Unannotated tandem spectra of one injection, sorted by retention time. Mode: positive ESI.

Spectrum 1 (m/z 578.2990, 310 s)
578.2906:999 562.2145:170 437.2382:343 349.1759:197 252.1227:198 243.1170:420 221.1208:161 207.0658:357 207.0590:212 173.0810:197 155.0808:255 133.0848:242 111.0458:161 89.0605:422

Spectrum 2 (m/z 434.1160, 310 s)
413.0894:83 376.0981:124 265.1056:749 252.1932:187 247.0502:98 229.0471:100 210.0754:238 208.0687:89 207.0732:306 207.0635:999 170.0388:131 149.0323:156 149.0233:944 114.0902:97

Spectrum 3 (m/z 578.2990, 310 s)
578.2997:890 496.9752:426 496.1374:400 481.2561:451 437.2404:999 417.1837:400 404.1236:309 379.2977:360 350.1857:345 349.1870:355 267.1944:324 261.1301:629 207.0677:436 133.0894:537

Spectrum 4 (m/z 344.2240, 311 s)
273.1645:278 243.2116:337 220.9553:549 208.1680:811 180.1753:999 138.1301:308 131.0885:285 124.1181:566 121.1037:285 120.0651:320 110.1008:275 95.0828:269 81.0712:309 74.0601:360

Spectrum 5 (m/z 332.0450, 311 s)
288.2192:269 251.1398:133 239.1450:190 238.1536:306 238.1402:224 205.1407:120 205.1306:150 204.9854:656 198.1143:524 180.1009:136 154.0619:237 152.1064:123 116.0363:175 98.0230:999

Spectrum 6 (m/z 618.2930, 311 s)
589.8139:286 589.3051:261 560.0971:115 502.0525:89 456.9833:218 444.0247:79 444.0123:196 400.0233:108 386.9928:89 386.9728:80 385.9792:999 385.9655:494 341.9817:127 278.9951:151

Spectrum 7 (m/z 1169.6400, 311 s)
1097.3738:999 1072.6118:949 794.2302:915 177.0931:616

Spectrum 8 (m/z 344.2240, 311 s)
273.1700:756 246.1842:306 220.9615:529 220.9515:725 208.1720:420 204.9840:341 180.1797:604 180.1714:999 124.1142:315 107.0872:380 107.0819:420 93.0687:294 79.0538:391 74.0620:425

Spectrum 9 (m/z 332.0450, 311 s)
288.2227:187 288.2108:268 251.1379:365 238.1433:740 206.1370:636 205.1438:236 205.1333:536 204.9805:914 198.1145:169 181.1091:222 180.1016:407 116.0335:283 113.0610:173 98.0238:999

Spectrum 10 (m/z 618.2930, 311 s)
589.8113:89 589.3115:145 560.1176:52 456.9891:45 444.0119:90 400.0287:113 387.9868:46 386.9741:209 385.9732:999 337.0504:59 335.1124:48 287.0532:73 207.0694:66 124.0880:52

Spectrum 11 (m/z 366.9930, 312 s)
327.1122:73 322.1999:64 286.1545:114 286.1426:164 280.0794:61 222.0378:64 210.9917:96 206.1349:83 204.9827:999 198.0254:67 167.1122:92 141.1015:85 112.9941:94 112.1082:61

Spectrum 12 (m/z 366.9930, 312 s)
349.1693:173 307.2830:77 286.1528:89 278.2211:74 249.1227:72 240.1866:62 211.0029:115 207.1714:98 205.9858:170 204.9822:999 204.0370:74 149.0264:100 112.1116:59 103.0594:94

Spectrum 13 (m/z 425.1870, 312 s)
407.1938:453 397.3302:432 366.1263:303 365.1917:355 344.1166:329 328.1147:278 247.1476:283 242.1248:350 229.0693:581 219.0636:303 215.0618:365 204.9815:694 198.1491:293 149.0228:999

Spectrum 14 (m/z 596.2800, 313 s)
578.3312:757 556.1463:999 509.7565:700 452.2351:643 447.2515:628 415.2273:557 393.2289:799 315.2179:571 293.2126:585 277.1172:671 277.0844:614 218.0996:643 207.0636:657 133.0818:971

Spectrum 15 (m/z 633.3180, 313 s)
624.8389:310 615.4036:500 590.2673:405 585.9917:310 572.5522:297 550.9512:398 547.4263:415 528.7125:999 471.0375:405 351.0919:776 175.1035:331 165.0979:317 131.0911:290 95.0543:351

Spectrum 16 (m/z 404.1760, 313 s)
404.1790:139 306.1035:136 305.1086:579 305.0955:653 273.0752:529 268.2274:127 265.1141:161 255.0630:677 231.0292:333 230.0540:141 229.0497:999 207.0692:181 207.0605:160 149.0235:294

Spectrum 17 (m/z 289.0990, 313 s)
272.2111:249 216.0997:134 208.0665:178 207.1531:544 204.9927:131 185.0511:140 173.0461:128 162.1195:143 160.1111:131 148.9929:154 123.0987:999 120.0889:128 119.0839:192 108.0893:154

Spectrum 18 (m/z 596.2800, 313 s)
579.2943:999 574.7712:666 567.8075:517 551.2303:563 545.3028:620 514.1986:597 506.3412:540 465.7172:482 327.1055:655 269.1413:953 237.0873:528 181.0839:528 175.0624:517 140.0745:768

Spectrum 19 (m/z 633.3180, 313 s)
628.3623:251 616.2520:463 587.2020:325 553.2927:290 524.0089:536 509.2441:320 391.2280:275 379.2035:310 353.0679:251 351.0907:999 278.1308:325 247.1216:344 133.0825:468 131.0869:384

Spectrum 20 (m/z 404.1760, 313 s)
404.1814:290 347.1500:149 306.1130:134 305.1065:999 305.0953:307 289.1309:174 273.0826:329 255.0627:357 246.1672:141 231.0293:431 230.0604:165 229.0496:717 207.0621:200 189.0651:138

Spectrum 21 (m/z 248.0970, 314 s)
150.0274:41 149.0232:999 148.0388:389 131.0327:25 130.0286:446 121.0286:100 102.0352:23 93.0343:26 83.0863:24

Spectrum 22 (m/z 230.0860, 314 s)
149.0403:21 148.0398:398 131.0323:65 130.0281:999 102.0351:64

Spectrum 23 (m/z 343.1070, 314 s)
263.0265:73 253.0288:48 223.0001:54 220.9523:183 205.9886:71 205.9800:58 204.9801:999 197.1117:53 187.0885:65 160.9852:69 149.0206:107 123.0113:63 114.0962:84 102.0491:55

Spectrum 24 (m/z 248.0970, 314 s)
150.0271:59 149.0235:999 148.0390:400 131.0323:21 130.0286:453 121.0281:117 102.0344:23 83.0863:31

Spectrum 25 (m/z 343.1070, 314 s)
283.1730:102 283.1135:88 279.1243:68 268.1036:138 261.1725:129 253.0198:80 220.9551:317 205.9978:141 205.9836:90 204.9812:999 176.1171:117 149.0265:255 147.0423:73 121.0656:80

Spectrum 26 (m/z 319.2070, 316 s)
319.2094:39 301.2363:85 238.1630:45 237.1597:794 220.1443:38 219.1595:58 219.1485:236 188.1086:38 156.0815:39 155.0809:123 138.0782:45 137.0706:999 109.0794:76 108.0864:39

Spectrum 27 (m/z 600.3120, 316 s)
583.2775:959 541.2628:582 539.2106:560 535.8574:916 500.1875:604 453.2074:999 404.2243:657 393.2018:656 349.1836:582 217.1075:726 163.1160:873 134.0933:560 112.1163:614 89.0604:579

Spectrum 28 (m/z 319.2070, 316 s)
278.0786:22 238.1652:100 237.1611:646 236.1303:25 229.1840:25 225.1004:34 219.1537:98 155.0803:198 139.0553:29 138.0726:53 137.0712:999 129.0175:27 109.0772:53 109.0706:24

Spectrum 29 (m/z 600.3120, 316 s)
600.3209:999 557.2496:206 550.7490:158 525.2972:180 437.2396:190 393.7856:283 354.1878:161 350.1993:222 331.0649:167 306.1749:219 297.0843:280 217.1149:183 173.0853:164 89.0562:158

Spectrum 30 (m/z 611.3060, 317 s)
463.3575:725 318.1087:895 317.0993:813 133.0880:999

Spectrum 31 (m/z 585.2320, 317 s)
438.2590:50 438.2464:38 437.2372:999

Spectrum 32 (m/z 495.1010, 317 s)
407.8798:198 391.0779:231 340.2065:231 321.0636:254 297.1973:227 266.1089:241 265.1102:758 263.0241:999 213.0080:280 207.0640:432 204.9834:870 173.0466:234 149.0292:190 149.0226:402

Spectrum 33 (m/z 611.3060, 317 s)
573.3380:335 455.2293:442 317.1011:508 287.1575:391 264.2065:412 133.0919:404 133.0847:999 99.0549:381 89.0639:358

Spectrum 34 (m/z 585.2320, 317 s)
568.3164:83 568.2466:110 549.3381:141 541.1935:116 532.3078:99 505.2215:94 464.8386:103 455.3706:88 437.2374:999 420.2692:90 260.0751:83 220.1465:141 210.1636:123 114.1039:114

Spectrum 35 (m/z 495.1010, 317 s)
495.1078:282 478.1387:169 461.3112:272 419.0687:145 321.0752:159 265.1077:581 263.0240:999 213.0006:145 207.0662:220 204.9852:328 149.0593:131 149.0245:221 143.0618:148 119.0889:155

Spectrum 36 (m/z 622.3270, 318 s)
622.3354:999 604.2772:528 577.0951:366 498.1190:601 397.1770:418 371.1668:425 337.1402:528 261.1299:374 217.1076:410 199.0910:366 161.0691:388 149.0216:462 133.0859:733 87.0521:388

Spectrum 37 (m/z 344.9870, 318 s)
328.0525:68 327.0513:999 299.0540:54 284.1152:27 284.0366:110 284.0214:58 274.1718:44 273.1811:70 273.1673:257 264.0970:25 256.0436:22 204.1083:21 173.1137:27 165.0214:23

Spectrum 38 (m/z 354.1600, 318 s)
336.1591:147 296.1449:999 273.1667:153 273.1257:479 255.0852:286 254.8735:280 192.1170:316 188.1451:954 185.1022:176 158.0947:176 112.1125:143 111.0399:173 106.0462:147 97.0645:192

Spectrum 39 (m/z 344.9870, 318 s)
328.2274:92 328.0495:172 327.0514:999 284.0351:104 274.1799:32 273.1682:499 264.1033:34 247.1820:32 246.0946:37 233.1129:45 203.1551:53 166.0417:35 149.0221:32 112.1164:50

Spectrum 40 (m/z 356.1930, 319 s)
312.1935:750 309.1601:325 297.1708:295 274.1430:439 256.1350:403 230.1225:999 214.0856:308 193.0841:290 177.0920:498 176.0748:949 176.0646:341 165.0981:381 149.0958:402 137.0619:327

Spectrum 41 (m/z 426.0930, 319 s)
408.2286:172 344.1258:148 326.2828:206 207.0668:999 197.1767:157 196.1648:178 178.0940:133 154.0930:127 149.0280:638 149.0184:197 138.0604:345 118.0876:195 114.0907:474 100.1128:137

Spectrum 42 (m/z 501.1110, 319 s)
426.0983:207 425.0928:265 425.0808:489 329.1764:145 307.2450:184 305.1023:191 295.0764:145 269.0387:316 265.1027:134 219.0241:999 207.0647:236 149.0206:210 121.0298:644 121.0212:791

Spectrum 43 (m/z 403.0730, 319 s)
385.2126:214 321.1409:873 321.1073:264 305.0992:189 303.1342:710 285.1265:205 265.1049:592 257.1246:202 229.0484:257 229.0379:190 208.0711:334 207.0729:321 207.0652:944 149.0252:999

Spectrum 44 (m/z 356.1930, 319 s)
313.2095:493 312.1975:787 312.1822:403 275.3381:243 275.1475:372 274.1552:299 274.1417:689 256.1351:773 232.1730:316 230.1150:497 193.0873:382 176.0760:999 176.0647:300 137.0611:544

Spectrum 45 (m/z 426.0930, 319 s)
326.2892:127 287.1187:121 276.7275:168 268.2173:210 222.1725:112 210.1469:135 208.0697:243 207.0672:999 196.1688:155 149.0251:337 138.0621:283 114.1008:117 114.0919:582 96.0787:118

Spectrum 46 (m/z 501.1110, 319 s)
458.2988:66 425.0850:225 323.2337:69 305.0982:75 305.0639:137 295.0819:82 276.7236:69 269.0422:489 263.1384:69 255.0686:71 229.0544:66 219.0238:999 121.0338:150 121.0259:712

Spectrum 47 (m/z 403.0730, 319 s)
321.1428:316 303.1348:455 285.1287:190 265.1067:304 257.1269:160 255.0871:241 229.0455:329 207.0686:681 207.0617:271 185.1325:156 171.0015:219 157.0458:156 149.0257:999 114.0935:209

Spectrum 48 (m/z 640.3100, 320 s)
611.8250:999 575.9952:760 523.2875:716

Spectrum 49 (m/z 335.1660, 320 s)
295.0803:119 289.1403:99 254.1327:140 254.1181:176 236.0862:86 197.0865:106 171.0412:214 171.0345:100 158.1050:147 154.0147:999 134.0703:144 126.0191:751 99.0127:84 99.0035:134

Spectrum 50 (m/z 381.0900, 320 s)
299.1499:213 277.0906:99 266.2474:103 239.1227:95 209.0859:112 207.0644:523 192.1710:136 189.0582:185 157.0499:266 150.0281:211 149.0209:999 145.0816:103 107.0880:86 99.0186:228

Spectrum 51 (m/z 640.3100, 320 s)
631.4753:443 630.8224:999 623.3572:380 542.2635:797 263.1556:430 207.0743:652 184.1432:386 136.0443:386

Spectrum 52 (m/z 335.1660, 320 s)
318.1962:226 278.2161:188 276.1892:176 254.1258:229 254.1150:311 234.1201:185 217.1782:309 189.1547:153 175.0799:232 171.0434:409 161.1086:156 154.0191:774 154.0101:157 126.0174:999

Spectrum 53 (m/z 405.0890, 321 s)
317.1824:64 287.0854:110 275.0809:96 266.1100:75 265.1166:197 265.1017:149 247.0586:999 207.0728:168 207.0621:142 172.0159:64 159.0732:106 159.0630:507 149.0229:386 101.0281:329

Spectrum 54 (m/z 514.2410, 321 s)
498.2228:527 497.2646:648 478.2072:725 460.2277:977 433.1593:736 432.1351:999 293.1081:527 287.1841:505 265.1164:725 252.2095:549 245.2014:516 207.0612:746 114.0902:604 112.1116:494

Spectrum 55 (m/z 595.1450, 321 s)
479.1612:497 455.2608:211 421.1143:204 403.0908:325 390.1140:261 381.1165:303 265.1031:260 243.1774:232 229.0480:999 229.0399:418 207.0658:864 179.0399:350 179.0278:328 149.0279:247

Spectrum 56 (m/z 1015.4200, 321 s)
1008.4583:102 870.3512:109 869.3589:86 869.3254:183 854.3696:259 854.3399:327 853.3577:999 825.3712:79 708.2932:136 707.2816:249 662.2642:137 527.7496:167 467.2706:97 315.1162:113

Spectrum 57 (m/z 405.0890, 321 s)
387.1366:50 323.1819:51 287.0956:51 266.1128:49 265.1083:409 248.0620:85 247.0606:999 207.0660:157 159.0645:165 150.0267:52 149.0364:47 149.0249:205 139.0865:48 101.0226:175

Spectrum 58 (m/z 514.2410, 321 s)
497.3760:412 497.2054:651 496.3998:550 472.2639:605 452.1975:458 397.1658:742 309.2663:568 287.0931:999 281.1824:559 201.1194:605 201.1109:709 142.0952:542 137.0275:412 80.9509:467

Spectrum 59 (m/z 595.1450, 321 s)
558.2994:173 494.7673:233 421.1162:386 404.1107:202 389.1045:179 381.1357:148 381.1165:244 273.1025:182 229.0623:250 229.0456:976 207.0635:999 189.0281:304 179.0332:362 149.0235:296

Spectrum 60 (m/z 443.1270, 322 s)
230.0741:47 229.0688:999 215.0903:54

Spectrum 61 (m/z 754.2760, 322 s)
737.2983:117 736.2797:67 650.2348:72 649.2341:120 621.2339:53 536.2178:111 518.2124:66 508.2283:70 490.2072:81 465.1797:150 431.1641:55 403.1749:133 316.1175:143 315.1129:999

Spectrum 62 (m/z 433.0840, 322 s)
360.6669:176 358.2709:150 349.1355:140 344.1959:156 290.1764:152 265.1148:253 237.0781:791 233.0426:999 207.0639:163 149.0253:360 135.1229:179 132.0936:179 101.0590:135 98.0971:145

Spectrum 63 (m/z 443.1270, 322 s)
403.1599:22 269.1014:112 237.0670:37 230.0743:55 229.0688:999 221.1296:22 215.0921:70 207.0716:26 171.0722:34

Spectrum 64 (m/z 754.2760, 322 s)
754.2735:125 737.2810:55 736.2774:310 650.2438:52 649.2402:199 536.2165:72 518.2189:105 508.2277:119 465.1836:127 465.1618:56 414.1514:81 318.1074:68 316.1150:144 315.1122:999

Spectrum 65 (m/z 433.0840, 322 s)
416.2490:294 393.1524:459 265.1047:334 237.0878:486 237.0745:999 233.0474:817 233.0375:584 224.1066:340 223.0624:659 210.1467:345 207.0654:361 155.1378:391 149.0232:428 137.0345:278

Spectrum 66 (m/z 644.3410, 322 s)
644.3340:457 565.2929:772 517.2600:329 481.2597:449 349.1889:410 288.1651:401 261.1405:485 252.1375:568 251.1092:413 243.1236:383 163.0830:353 133.0953:999 133.0854:586 87.0447:353

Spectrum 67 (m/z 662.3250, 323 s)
653.4861:479 644.2465:246 633.3564:332 633.3294:571 618.4946:266 407.0223:275 177.1159:999 133.0860:949 89.0642:501

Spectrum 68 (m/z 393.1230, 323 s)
343.3150:152 335.1122:221 312.1233:166 289.1151:199 289.1012:235 273.0977:608 273.0889:278 219.1383:130 219.0985:248 216.0681:176 215.0643:373 215.0513:999 114.0903:192 112.1102:196

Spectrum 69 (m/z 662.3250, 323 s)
633.8544:495 633.8361:498 633.3390:883 426.2217:562 177.1160:549 133.0865:999

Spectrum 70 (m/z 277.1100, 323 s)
232.1812:169 215.0937:189 201.0468:365 170.1581:186 151.0729:166 150.0284:150 117.0613:169 114.0887:202 112.9992:218 105.0371:999 105.0292:145 100.1196:166 100.1115:169 95.0294:400

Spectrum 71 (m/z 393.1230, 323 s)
335.1032:218 331.1664:101 312.1448:103 290.1132:224 289.1069:999 273.1059:193 273.0861:468 215.0549:748 215.0459:339 197.0679:101 149.0214:113 145.1017:141 114.0933:220 112.1114:141

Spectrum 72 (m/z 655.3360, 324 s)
655.4924:11 655.4575:10 655.4160:8 655.3490:999 655.2252:7 654.9378:5

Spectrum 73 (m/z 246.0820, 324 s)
228.1111:125 228.0994:337 211.0761:281 193.0742:172 193.0652:165 168.0876:169 167.0862:999 165.0675:179 152.0621:138 143.0878:143 135.0454:487 129.0701:440 128.0641:173 119.0862:121

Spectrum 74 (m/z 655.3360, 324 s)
655.4890:20 655.4527:11 655.4233:18 655.3495:999 654.9285:8

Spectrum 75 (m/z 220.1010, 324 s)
202.0402:118 202.0327:111 191.0808:150 161.0989:169 139.1207:124 137.1002:102 123.0806:134 115.0647:127 110.0639:999 106.0704:156 95.0537:140 91.0580:288 91.0499:137 79.0534:105

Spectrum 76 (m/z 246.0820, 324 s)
228.1080:264 228.0972:262 211.0745:349 210.0929:186 183.0806:192 167.0858:999 165.1423:162 165.0742:401 160.0409:228 152.0704:168 152.0635:141 135.0453:389 129.0703:500 83.0653:195

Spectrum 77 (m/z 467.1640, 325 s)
451.2748:238 431.2180:214 412.1075:552 411.0986:566 409.1454:999 355.0329:238 324.2474:271 321.0777:219 253.1356:290 249.0871:252 225.1156:224 181.0300:217 149.0233:770 141.0174:219

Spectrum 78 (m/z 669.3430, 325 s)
652.3369:312 651.4319:395 616.3517:356 567.7914:382 555.3216:363 553.3118:318 553.0948:999 523.1802:344 519.2040:325 495.0461:541 488.1353:325 315.9124:312 207.0705:502 204.9952:325

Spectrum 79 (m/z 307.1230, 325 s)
290.2153:999 226.0943:236 219.1432:166 207.1596:148 149.1007:141 144.0957:122 137.0949:130 135.0519:164 126.0559:186 119.0959:189 118.0685:155 95.0557:189 91.0578:165 91.0528:176

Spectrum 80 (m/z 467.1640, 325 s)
449.1926:284 447.3570:246 411.1034:999 410.1467:289 409.1484:353 388.0857:228 331.1541:211 313.1235:215 273.0823:258 229.1367:224 229.0746:228 207.0648:254 197.0834:202 82.0708:267

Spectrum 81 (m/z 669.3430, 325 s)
652.4044:462 652.3562:417 647.2814:684 617.3174:453 553.0928:759 523.1605:555 477.3574:481 407.1502:462 374.1709:999 348.0912:583 331.2209:462 207.0739:555 207.0640:478 129.0949:407

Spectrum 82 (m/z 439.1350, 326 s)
265.1122:54 265.0998:73 247.1070:46 247.0934:82 208.0747:55 207.0735:188 207.0648:307 189.0625:92 189.0515:60 157.0493:999 149.0218:371 140.0742:46 100.1133:68 99.0075:328

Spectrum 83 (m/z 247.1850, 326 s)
187.1170:42 168.0908:34 166.1434:47 166.0858:217 166.0790:88 165.1398:542 163.0567:35 155.0882:64 149.0230:41 148.0839:65 148.0771:71 148.0650:36 147.0772:38 83.0620:999

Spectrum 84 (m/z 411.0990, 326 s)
394.2577:86 330.1788:75 237.0742:999 230.0890:76 215.0918:341 207.0671:70 197.0453:525 185.1337:82 159.0912:70 157.0633:70 157.0502:350 149.0246:164 121.0666:93 108.0812:76

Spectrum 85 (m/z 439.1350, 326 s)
292.2036:55 265.1080:196 247.0942:69 215.0943:58 207.0637:515 189.0594:152 172.0986:52 158.0501:43 157.0505:999 149.0304:275 149.0203:420 121.0334:50 114.0919:56 99.0086:298

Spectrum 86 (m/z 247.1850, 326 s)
176.1144:60 168.0936:38 166.1404:99 166.0882:202 165.1399:999 148.0805:69 148.0714:84 131.0889:45 124.0763:40 120.0891:51 84.0617:67 83.0889:36 83.0665:303 83.0609:992

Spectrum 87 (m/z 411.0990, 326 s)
325.0933:57 307.2470:41 297.6826:49 238.0923:58 238.0798:110 237.0759:999 216.1024:86 215.0947:280 215.0861:90 197.0433:350 182.1558:50 157.0492:174 149.0217:65 114.0924:42

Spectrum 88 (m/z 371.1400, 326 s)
371.1448:519 324.1879:322 324.1475:304 293.1938:258 290.1604:322 265.1074:373 251.1664:260 249.1120:333 237.1501:287 171.0848:270 158.0519:258 149.0249:999 133.1003:253 129.0992:322

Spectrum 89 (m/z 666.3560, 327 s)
613.3589:335 551.1072:190 542.7499:148 459.0547:157 437.2377:262 411.2303:130 346.0683:130 345.0593:999 345.0377:129 305.1659:166 207.0720:412 133.0905:311 114.0728:151 112.1229:311

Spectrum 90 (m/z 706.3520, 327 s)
697.9835:315 685.3509:410 677.8655:766 677.3876:411 677.3537:999 677.3364:380 643.4565:296 634.9567:233 634.4526:317 577.9222:338 565.6360:233 557.2638:305 528.3693:465 177.1232:359

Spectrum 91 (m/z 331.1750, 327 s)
291.0700:295 262.1091:105 250.0872:127 249.1220:191 203.0946:119 167.0504:999 167.0432:656 150.0246:334 150.0167:841 149.0235:147 122.0290:263 122.0218:468 114.0877:109 109.1065:95

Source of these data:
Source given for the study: cover crops
Preparation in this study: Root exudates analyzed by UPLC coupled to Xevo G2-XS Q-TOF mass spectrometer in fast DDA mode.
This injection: material: root exudate
Title: CoverCrop RootExudates LCMS/MS DDA
